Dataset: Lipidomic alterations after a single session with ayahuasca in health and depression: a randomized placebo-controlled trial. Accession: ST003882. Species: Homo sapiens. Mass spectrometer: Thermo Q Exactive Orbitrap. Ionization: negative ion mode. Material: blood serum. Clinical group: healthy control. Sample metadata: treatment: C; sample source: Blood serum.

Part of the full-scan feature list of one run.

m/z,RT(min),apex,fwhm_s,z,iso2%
359.0146,13.48,1.3e7,16,1,-
523.0205,13.48,1.6e6,11,1,17
772.9736,13.48,1.3e6,13,1,-
472.9690,13.48,6.4e5,10,-,-
532.9812,13.49,5.8e6,16,1,4
614.9842,13.49,5.6e6,14,1,6
517.0036,13.49,3.5e6,13,1,15
441.0176,13.49,3.3e6,17,1,-
696.9875,13.49,2.2e6,13,1,9
599.0069,13.49,1.7e6,12,1,-
343.0369,13.49,9.9e5,17,-,-
285.0260,13.49,9.1e5,19,-,-
778.9908,13.49,8.8e5,9,1,-
686.5683,13.49,6.6e5,7,1,-
674.9926,13.49,6.6e5,10,-,-
854.9764,13.49,5.3e5,16,-,-
203.9827,13.49,5.1e5,20,-,-
217.0029,13.51,2.3e8,28,1,1
501.0263,13.51,6.3e5,12,1,-
224.9927,13.51,5.1e5,23,-,-
220.9957,13.52,5.1e6,27,-,-
361.0112,13.52,1.7e6,15,-,-
143.9913,13.52,8.6e5,12,-,-
690.9708,13.53,1.3e6,12,-,-
756.9958,13.53,5.1e5,12,-,-
217.0170,13.54,6.2e5,26,-,-
157.0868,13.57,6.6e5,4,-,-
216.9171,13.57,5.8e5,12,-,-
216.9198,13.58,6.0e5,13,-,-
174.9923,13.58,5.6e5,12,-,-
216.9941,13.59,1.2e6,24,-,-
264.9461,13.59,4.8e5,19,-,-
217.0138,13.63,1.4e6,8,-,-
217.0899,13.66,5.8e5,13,-,-
132.8678,13.68,9.8e5,12,-,-
134.8650,13.69,6.8e5,12,-,-
276.9312,13.78,8.1e5,6,-,-
194.9279,13.78,7.7e5,6,-,-
254.9492,13.79,9.2e5,7,-,-
200.9450,13.79,4.9e5,7,-,-
146.9658,13.80,1.6e7,14,-,-
